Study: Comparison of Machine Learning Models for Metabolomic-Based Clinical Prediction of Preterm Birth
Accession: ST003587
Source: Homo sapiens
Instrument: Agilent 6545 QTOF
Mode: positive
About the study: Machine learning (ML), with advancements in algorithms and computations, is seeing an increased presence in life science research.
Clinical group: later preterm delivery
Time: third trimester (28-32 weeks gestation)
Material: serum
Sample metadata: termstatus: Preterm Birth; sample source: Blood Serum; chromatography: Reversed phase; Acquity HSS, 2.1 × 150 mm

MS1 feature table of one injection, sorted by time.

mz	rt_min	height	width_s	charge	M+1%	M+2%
432.770	9.15	1.6e3	12	-	-	-
303.192	9.16	1.9e3	4	1	19	-
451.163	9.16	7.4e2	9	-	-	-
255.156	9.16	5.7e2	5	-	-	-
425.213	9.17	2.5e3	4	1	23	-
540.304	9.17	1.3e3	4	1	28	-
275.160	9.17	7.9e2	6	-	-	-
411.197	9.17	6.9e2	11	-	-	-
335.161	9.17	3.4e3	4	1	18	-
423.234	9.17	2.9e3	4	1	21	-
278.639	9.17	1.2e3	5	-	-	-
432.268	9.18	3.7e3	13	1	15	-
615.381	9.18	7.2e2	15	-	-	-
259.166	9.18	6.8e2	11	-	-	-
841.547	9.18	6.2e2	12	-	-	-
429.790	9.19	8.9e2	9	-	-	-
425.248	9.19	8.7e2	4	-	-	-
327.212	9.19	5.7e2	6	-	-	-
470.367	9.20	6.2e2	9	-	-	-
637.393	9.20	5.7e2	14	2	64	-
542.323	9.20	3.6e3	4	1	27	-
495.189	9.20	3.2e3	3	1	20	-
512.216	9.20	1.4e3	3	1	27	-
290.638	9.20	1.2e3	3	2	33	-
564.304	9.20	1.0e3	4	1	29	-
324.140	9.20	9.8e2	3	-	-	-
287.585	9.20	6.5e2	6	-	-	-
427.268	9.21	1.6e3	3	1	21	-
365.171	9.21	1.2e3	5	1	27	21
483.225	9.21	1.2e3	4	1	24	-
831.415	9.21	7.2e2	2	1	48	-
540.247	9.21	7.1e2	3	-	-	-
242.117	9.22	3.8e3	4	2	28	-
410.255	9.22	3.6e3	13	1	14	-
191.179	9.22	2.2e3	4	1	14	-
489.242	9.22	1.0e3	3	-	-	-
462.304	9.22	9.7e2	4	-	-	-
498.189	9.22	6.3e2	3	1	45	-
332.279	9.22	1.9e3	4	1	20	-
353.206	9.22	5.6e2	4	-	-	-
235.166	9.23	1.7e3	7	-	-	-
319.187	9.23	9.0e2	5	-	-	-
209.189	9.23	6.5e2	4	-	-	-
249.145	9.23	5.8e2	6	-	-	-
410.757	9.23	1.5e3	13	-	-	-
135.117	9.23	9.9e2	5	-	-	-
253.216	9.23	6.8e2	5	-	-	-
476.325	9.24	1.6e3	9	-	-	-
797.521	9.24	1.2e3	12	-	-	-
397.254	9.25	4.1e3	3	1	20	13
306.263	9.25	3.5e3	4	1	18	-
593.367	9.25	1.3e3	11	2	57	-
278.175	9.25	5.5e2	4	-	-	-
511.286	9.26	1.8e3	4	1	24	-
407.777	9.27	7.7e2	11	-	-	-
195.101	9.27	6.6e2	4	-	-	-
186.185	9.28	2.6e3	4	1	13	-
227.200	9.28	1.3e3	4	-	-	-
571.354	9.28	1.7e3	13	2	65	-
305.208	9.28	8.6e2	6	-	-	-
315.156	9.29	4.2e3	3	1	16	-
753.495	9.29	2.5e3	12	1	34	-
317.171	9.29	8.7e2	6	-	-	-
402.356	9.29	7.0e2	4	-	-	-
388.242	9.29	3.3e3	12	-	-	-
358.258	9.29	5.9e2	4	-	-	-
295.189	9.30	1.4e3	5	-	-	-
111.117	9.30	6.4e2	3	-	-	-
330.225	9.30	5.8e2	3	-	-	-
279.098	9.30	1.9e3	3	1	17	-
454.327	9.30	7.3e2	5	-	-	-
199.169	9.31	6.7e2	4	-	-	-
148.581	9.31	6.4e2	3	-	-	-
351.156	9.31	6.2e2	4	-	-	-
239.161	9.31	5.4e2	4	-	-	-
432.299	9.32	9.4e2	8	-	-	-
388.744	9.33	1.4e3	10	-	-	-
423.234	9.34	7.8e2	5	-	-	-
516.305	9.34	2.0e3	6	1	32	-
549.843	9.34	1.4e3	12	-	-	-
347.182	9.34	5.7e2	6	-	-	-
266.638	9.35	1.8e3	7	2	31	-
549.341	9.36	2.5e3	14	1	21	-
326.199	9.37	1.3e3	8	-	-	-
365.171	9.37	1.2e3	5	1	24	-
92.503	9.37	5.4e2	52	-	-	-
415.210	9.38	1.4e3	4	-	-	-
366.229	9.38	1.2e3	10	-	-	-
704.513	9.38	5.7e2	11	-	-	-
335.161	9.38	4.1e3	2	1	22	-
354.228	9.38	7.8e2	4	1	31	-
546.863	9.38	7.1e2	11	2	59	-
511.286	9.39	1.8e3	3	1	24	-
710.472	9.39	1.6e3	11	-	-	-
516.336	9.39	5.6e2	11	-	-	-
329.207	9.39	2.4e3	8	1	22	-
527.830	9.39	1.8e3	12	2	32	-
353.228	9.39	1.7e3	4	-	-	-
366.731	9.39	6.4e2	7	-	-	-
439.264	9.41	1.1e3	4	-	-	-
527.329	9.41	3.4e3	12	-	-	-
524.850	9.41	8.8e2	13	-	-	-
349.197	9.42	3.9e3	4	1	17	-
309.204	9.42	6.8e2	5	-	-	-
439.229	9.43	3.2e3	3	1	21	-
291.156	9.43	1.2e3	4	-	-	-
186.185	9.43	7.4e2	4	-	-	-
503.339	9.43	6.0e2	13	-	-	-
666.445	9.44	2.0e3	10	1	19	-
660.487	9.44	6.4e2	11	1	44	-
347.181	9.44	5.5e2	3	-	-	-
303.156	9.45	4.1e3	5	1	18	-
463.163	9.45	6.6e2	4	-	-	-
367.208	9.45	2.1e3	4	1	17	-
391.187	9.45	1.6e3	3	1	26	-
201.976	9.45	5.9e2	30	-	-	-
502.837	9.46	1.1e3	12	1	28	-
325.175	9.46	6.3e2	13	-	-	-
505.817	9.46	2.3e3	12	2	31	-
513.244	9.46	2.0e3	4	1	22	-
478.291	9.46	1.1e3	4	1	36	-
265.109	9.47	7.1e2	4	-	-	-
337.104	9.49	2.3e3	4	1	17	-
451.940	9.49	6.1e2	10	-	-	-
295.188	9.49	1.2e3	9	-	-	-
483.804	9.50	2.4e3	12	-	-	-
387.270	9.50	9.0e2	7	-	-	-
359.218	9.51	1.5e3	5	1	22	-
249.182	9.51	1.5e3	6	-	-	-
311.197	9.51	7.0e2	4	-	-	-
370.111	9.51	6.7e2	3	-	-	-
317.172	9.52	2.0e3	4	1	20	-
346.132	9.52	9.3e2	4	-	-	-
502.292	9.52	7.3e2	4	-	-	-
239.127	9.52	5.6e2	5	-	-	-
368.114	9.52	9.3e2	3	-	-	-
472.311	9.52	8.1e2	10	1	37	-
644.903	9.52	7.4e2	13	-	-	-
481.326	9.52	7.2e2	13	-	-	-
233.150	9.53	6.2e2	5	-	-	-
283.187	9.54	7.0e2	12	-	-	-
644.401	9.54	1.1e3	13	1	32	-
604.290	9.54	6.6e2	4	-	-	-
622.419	9.55	2.3e3	10	-	-	-
288.633	9.55	8.5e2	5	2	47	-
480.824	9.55	1.3e3	14	-	-	-
209.153	9.55	5.9e2	3	-	-	-
504.305	9.56	9.8e2	5	-	-	-
357.278	9.56	6.7e2	4	-	-	-
482.323	9.56	2.5e3	5	-	-	-
200.201	9.56	9.0e2	4	-	-	-
616.461	9.56	7.9e2	11	-	-	-
459.312	9.56	7.9e2	11	-	-	-
260.639	9.57	8.9e2	5	2	36	-
568.337	9.57	5.8e2	5	-	-	-
462.292	9.57	8.3e2	10	-	-	-
389.265	9.57	5.7e2	7	-	-	-
291.646	9.58	1.6e3	4	2	27	-
566.320	9.59	1.8e3	5	1	31	-
622.389	9.60	1.6e3	12	2	62	-
373.197	9.60	7.8e2	5	-	-	-
619.911	9.60	6.7e2	12	2	60	-
458.811	9.60	1.6e3	11	1	16	-
347.160	9.60	1.1e3	4	-	-	-
899.589	9.60	6.6e2	15	-	-	-
377.191	9.60	5.4e2	8	-	-	-
168.578	9.62	1.1e3	4	-	-	-
347.181	9.62	9.6e2	6	-	-	-
450.297	9.62	8.3e2	12	-	-	-
189.091	9.62	6.1e2	4	-	-	-
481.276	9.63	2.7e3	3	1	22	-
547.283	9.63	1.1e3	3	-	-	-
271.137	9.63	9.4e2	6	-	-	-
311.126	9.63	9.4e2	4	-	-	-
335.217	9.63	1.0e3	3	-	-	-
485.309	9.63	9.3e2	6	1	37	-
513.244	9.63	8.7e2	3	-	-	-
252.127	9.63	7.4e2	3	-	-	-
333.166	9.63	7.4e2	6	-	-	-
211.100	9.63	5.9e2	3	-	-	-
313.096	9.64	1.1e3	4	-	-	-
367.208	9.64	1.1e3	3	-	-	-
439.233	9.64	8.2e2	3	-	-	-
572.435	9.64	8.2e2	10	1	34	-
285.101	9.64	6.5e2	4	-	-	-
475.226	9.64	6.3e2	2	-	-	-
500.273	9.65	2.6e3	4	1	26	-
258.623	9.65	1.6e3	4	2	40	-
317.171	9.65	1.3e3	3	-	-	-
448.289	9.65	6.8e2	3	-	-	-
439.778	9.65	2.4e3	10	2	36	-
600.375	9.65	2.3e3	11	2	63	-
548.276	9.65	8.3e2	4	-	-	-
282.623	9.65	6.6e2	3	-	-	-
597.898	9.66	6.4e2	15	-	-	-
578.363	9.67	2.5e3	15	1	24	-
428.285	9.67	6.7e2	14	2	55	-
524.273	9.67	1.4e3	3	-	-	-
436.798	9.67	1.4e3	12	2	51	-
270.623	9.67	1.0e3	3	-	-	-
423.198	9.68	8.2e2	4	-	-	-
140.068	9.68	2.4e3	2	-	-	-
578.864	9.68	1.6e3	14	2	38	-
503.321	9.68	6.7e2	6	-	-	-
294.206	9.69	2.3e3	3	1	20	-
303.646	9.70	1.0e3	5	-	-	-
575.885	9.70	8.0e2	14	-	-	-
627.298	9.70	3.7e3	6	1	24	-
853.529	9.70	1.0e3	2	1	43	-
610.307	9.71	4.1e3	5	1	24	-
855.563	9.71	1.5e3	10	1	49	-
621.280	9.71	1.1e3	7	1	34	-
547.294	9.71	9.3e2	4	2	40	-
271.657	9.71	7.6e2	5	2	52	-
281.643	9.71	6.5e2	6	-	-	-
483.247	9.71	5.7e2	4	-	-	-
200.201	9.71	3.7e3	3	1	15	-
801.986	9.71	3.4e3	3	2	85	-
604.290	9.71	1.6e3	7	1	30	-
287.632	9.71	1.5e3	6	2	28	-
558.292	9.71	1.2e3	4	-	-	-
550.302	9.71	9.9e2	3	2	42	-
619.255	9.71	7.3e2	6	-	-	-
844.473	9.71	7.0e2	3	2	99	-
287.129	9.72	1.8e3	5	-	-	-
798.978	9.72	1.5e3	3	2	81	-
548.298	9.72	1.3e3	4	2	65	-
289.631	9.72	1.6e3	5	2	28	-
607.400	9.72	8.2e2	4	-	-	-
288.633	9.73	3.6e3	6	2	37	-
546.795	9.73	1.0e3	4	-	-	-
559.294	9.73	7.0e2	4	-	-	-
567.370	9.73	6.2e2	12	-	-	-
560.297	9.73	6.0e2	5	-	-	-
813.985	9.73	1.3e3	3	2	83	-
812.540	9.73	1.0e3	10	1	32	-
551.311	9.74	2.7e3	4	2	51	-
563.374	9.74	1.3e3	4	1	33	-
563.312	9.74	7.5e2	5	2	63	-
418.266	9.74	6.2e2	14	-	-	-
810.976	9.74	6.0e2	3	2	88	-
576.386	9.74	5.4e2	13	-	-	-
519.349	9.75	2.1e3	4	-	-	-
972.576	9.75	1.6e3	3	1	47	-
811.537	9.75	2.8e3	10	-	-	-
300.633	9.75	8.3e2	5	-	-	-
634.307	9.75	5.9e2	5	-	-	-
546.345	9.76	1.8e3	5	-	-	-
470.367	9.76	6.0e2	4	-	-	-
651.297	9.76	5.5e2	4	-	-	-
475.323	9.77	3.5e3	4	1	23	-
140.068	9.78	2.3e3	4	-	-	-
341.207	9.78	7.1e2	6	-	-	-
556.851	9.78	2.3e3	12	2	35	-
219.195	9.78	2.1e3	4	-	-	-
414.785	9.78	1.1e3	13	2	48	-
236.221	9.78	7.5e2	4	-	-	-
553.871	9.79	1.2e3	13	2	64	-
417.765	9.80	1.9e3	14	-	-	-
528.409	9.80	6.8e2	8	-	-	-
149.023	9.81	8.5e2	4	-	-	-
314.341	9.81	5.6e2	7	-	-	-
363.177	9.81	1.2e3	4	-	-	-
485.962	9.81	5.5e2	10	-	-	-
476.273	9.81	5.4e2	4	-	-	-
556.349	9.82	3.8e3	12	-	-	-
454.291	9.82	1.5e3	4	1	34	-
485.144	9.82	5.4e2	3	-	-	-
347.161	9.82	1.1e3	5	-	-	-
453.280	9.83	5.9e2	6	-	-	-
202.591	9.83	1.7e3	4	2	25	-
531.858	9.83	1.4e3	13	-	-	-
391.163	9.84	1.8e3	4	1	19	-
437.192	9.84	1.7e3	5	1	24	-
695.435	9.84	6.8e2	15	-	-	-
107.966	9.84	6.6e2	20	-	-	-
179.588	9.84	5.5e2	4	-	-	-
767.511	9.84	3.9e3	11	1	36	10
395.752	9.84	2.1e3	10	-	-	-
263.198	9.84	7.2e2	5	-	-	-
471.287	9.84	6.9e2	14	3	69	-
223.104	9.84	5.6e2	5	-	-	-
534.838	9.86	2.9e3	12	-	-	-
379.208	9.86	1.6e3	4	1	23	-
532.360	9.86	8.6e2	13	-	-	-
372.346	9.86	7.4e2	5	-	-	-
456.612	9.86	6.7e2	11	-	-	-
311.197	9.87	1.1e3	4	-	-	-
392.772	9.87	5.5e2	11	-	-	-
535.339	9.88	1.0e3	12	-	-	-
762.555	9.88	5.5e2	12	-	-	-
673.422	9.89	1.0e3	13	-	-	-
501.332	9.89	8.9e2	13	-	-	-
271.188	9.90	1.4e3	4	-	-	-
673.924	9.91	7.7e2	13	-	-	-
434.224	9.91	1.4e3	3	-	-	-
297.146	9.91	7.2e2	4	-	-	-
381.223	9.92	1.2e3	7	-	-	-
365.192	9.92	5.6e2	7	-	-	-
651.911	9.92	1.1e3	13	2	40	-
441.936	9.93	5.8e2	14	3	60	-
509.845	9.94	1.8e3	13	2	60	-
648.931	9.94	6.4e2	11	-	-	-
501.834	9.94	5.5e2	12	-	-	-
280.190	9.95	8.8e2	4	-	-	-
651.409	9.96	1.7e3	13	-	-	-
718.529	9.96	7.8e2	11	-	-	-
315.194	9.96	7.5e2	4	-	-	-
317.207	9.96	7.0e2	8	-	-	-
373.236	9.96	1.2e3	12	-	-	-
299.161	9.97	2.1e3	3	1	17	-
310.156	9.97	1.8e3	3	1	23	30
215.106	9.97	1.1e3	4	-	-	-
249.183	9.97	1.1e3	16	-	-	-
332.220	9.97	9.5e2	3	-	-	-
451.265	9.97	7.4e2	4	-	-	-
421.745	9.97	7.4e2	3	2	50	-
294.205	9.97	6.1e2	4	-	-	-
185.588	9.97	1.9e3	4	2	23	-
546.353	9.97	1.3e3	4	1	34	-
194.593	9.97	1.3e3	3	2	29	-
101.949	9.97	1.3e3	21	-	-	-
393.157	9.97	9.9e2	4	-	-	-
206.101	9.97	9.6e2	5	-	-	-
449.148	9.97	6.5e2	3	-	-	-
269.138	9.97	6.2e2	4	-	-	-
161.096	9.98	1.3e3	3	-	-	-
209.117	9.98	8.3e2	3	-	-	-
370.257	9.98	2.9e3	4	1	20	-
157.083	9.99	8.7e2	18	-	-	-
570.354	9.99	7.4e2	4	-	-	-
629.396	10.00	2.4e3	12	2	73	-
488.334	10.00	1.0e3	12	-	-	-
437.212	10.01	7.8e2	3	-	-	-
479.822	10.01	5.8e2	11	-	-	-
351.182	10.02	6.6e2	6	-	-	-
357.201	10.02	6.3e2	5	-	-	-
277.216	10.02	7.0e2	4	-	-	-
295.225	10.02	5.7e2	4	-	-	-
331.187	10.03	2.6e3	8	1	18	-
269.208	10.03	1.2e3	9	-	-	-
437.193	10.03	7.0e2	6	-	-	-
313.234	10.03	7.0e2	8	-	-	-
519.986	10.03	6.9e2	12	-	-	-
476.273	10.03	3.9e3	4	1	19	-
246.623	10.03	2.0e3	4	2	33	-
495.292	10.03	1.3e3	4	1	30	-
479.319	10.03	1.0e3	12	-	-	-
517.335	10.03	5.8e2	5	-	-	-
487.832	10.04	2.1e3	11	-	-	-
626.919	10.04	9.0e2	10	-	-	-
630.399	10.04	6.9e2	12	-	-	-
257.151	10.05	5.7e2	4	-	-	-
469.300	10.05	1.1e3	12	-	-	-
349.161	10.05	6.9e2	3	-	-	-
305.208	10.05	6.0e2	12	-	-	-
235.166	10.05	6.0e2	4	-	-	-
327.192	10.06	1.3e3	5	1	22	-
142.976	10.06	1.0e3	19	-	-	-
505.310	10.06	8.1e2	10	-	-	-
607.383	10.07	3.5e3	12	1	23	-
465.819	10.07	1.9e3	13	2	57	-
429.142	10.07	8.5e2	4	-	-	-
279.194	10.07	1.1e3	3	-	-	-
604.905	10.07	1.1e3	14	2	63	-
674.503	10.07	7.9e2	10	-	-	-
329.207	10.08	1.8e3	4	1	21	-
505.644	10.08	7.3e2	5	-	-	-
607.885	10.08	2.0e3	12	-	-	-
98.984	10.09	1.7e3	7	-	-	-
343.223	10.09	9.8e2	2	-	-	-
268.649	10.10	1.3e3	7	-	-	-
914.607	10.10	6.3e2	9	-	-	-
597.280	10.11	1.3e3	8	-	-	-
534.292	10.11	1.1e3	5	1	46	-
276.633	10.11	1.1e3	7	-	-	-
457.306	10.11	1.0e3	13	-	-	-
586.307	10.12	4.1e3	5	1	23	-
603.297	10.12	2.6e3	6	1	27	-
580.290	10.12	1.8e3	7	1	30	-
962.591	10.12	1.6e3	3	1	45	-
762.977	10.12	1.4e3	4	2	77	-
296.145	10.12	9.9e2	6	-	-	-
808.474	10.12	8.4e2	4	2	77	-
724.456	10.12	6.7e2	9	-	-	-
765.986	10.12	3.6e3	4	2	87	-
297.146	10.12	3.4e3	6	2	33	-
524.299	10.12	1.6e3	5	2	61	-
913.604	10.12	1.4e3	9	-	-	-
522.795	10.12	7.6e2	5	2	101	-
799.979	10.12	5.8e2	3	2	81	-
295.642	10.13	1.1e3	6	-	-	-
595.255	10.13	7.2e2	7	-	-	-
269.643	10.13	5.8e2	6	-	-	-
540.318	10.13	1.1e3	7	-	-	-
526.302	10.13	8.8e2	5	2	61	-
499.346	10.13	8.4e2	5	-	-	-
298.144	10.14	1.2e3	7	-	-	-
313.670	10.14	6.5e2	8	-	-	-
790.994	10.14	6.0e2	3	2	84	-
